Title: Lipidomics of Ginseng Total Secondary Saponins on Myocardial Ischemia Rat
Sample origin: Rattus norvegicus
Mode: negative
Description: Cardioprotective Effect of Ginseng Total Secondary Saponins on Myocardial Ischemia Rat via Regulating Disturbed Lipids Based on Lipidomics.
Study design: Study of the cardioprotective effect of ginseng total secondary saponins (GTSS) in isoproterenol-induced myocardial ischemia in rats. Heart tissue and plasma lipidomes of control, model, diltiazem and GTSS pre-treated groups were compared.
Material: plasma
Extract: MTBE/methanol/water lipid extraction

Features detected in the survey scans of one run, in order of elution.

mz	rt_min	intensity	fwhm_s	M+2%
742.500	8.94	3.3e3	14	-
568.609	8.94	8.7e2	5	-
568.875	8.94	7.6e2	4	-
653.340	8.96	4.0e3	13	-
653.327	8.96	1.6e3	11	-
705.341	8.98	2.5e3	13	-
828.571	8.98	1.4e3	16	-
569.002	8.98	8.0e2	8	-
854.582	8.99	6.5e3	17	-
791.491	9.03	5.5e3	16	-
569.354	9.05	7.2e3	13	-
607.373	9.05	2.8e3	21	-
620.324	9.05	2.0e3	15	-
567.942	9.05	8.6e2	6	-
1109.720	9.07	5.5e3	14	-
508.332	9.07	3.3e3	10	-
568.041	9.07	1.1e3	12	-
569.341	9.08	5.7e3	11	-
652.324	9.08	4.7e3	26	-
568.157	9.08	1.9e3	11	-
568.760	9.08	1.4e3	9	-
569.189	9.08	1.2e3	7	-
568.460	9.10	4.6e3	10	-
545.873	9.10	3.3e3	9	-
1092.779	9.10	2.2e3	10	-
568.616	9.10	2.1e3	4	-
568.582	9.10	2.0e3	13	-
1092.852	9.10	1.9e3	7	-
568.596	9.10	1.7e3	14	-
568.055	9.10	1.6e3	20	-
569.450	9.10	1.2e3	5	-
612.388	9.12	6.0e3	15	-
1092.795	9.12	3.2e3	9	-
1091.817	9.12	2.9e3	10	-
568.035	9.12	2.2e3	9	-
568.587	9.12	2.0e3	13	-
1091.876	9.12	1.9e3	7	-
568.134	9.12	1.9e3	13	-
568.628	9.12	1.9e3	13	-
1091.401	9.12	1.8e3	7	-
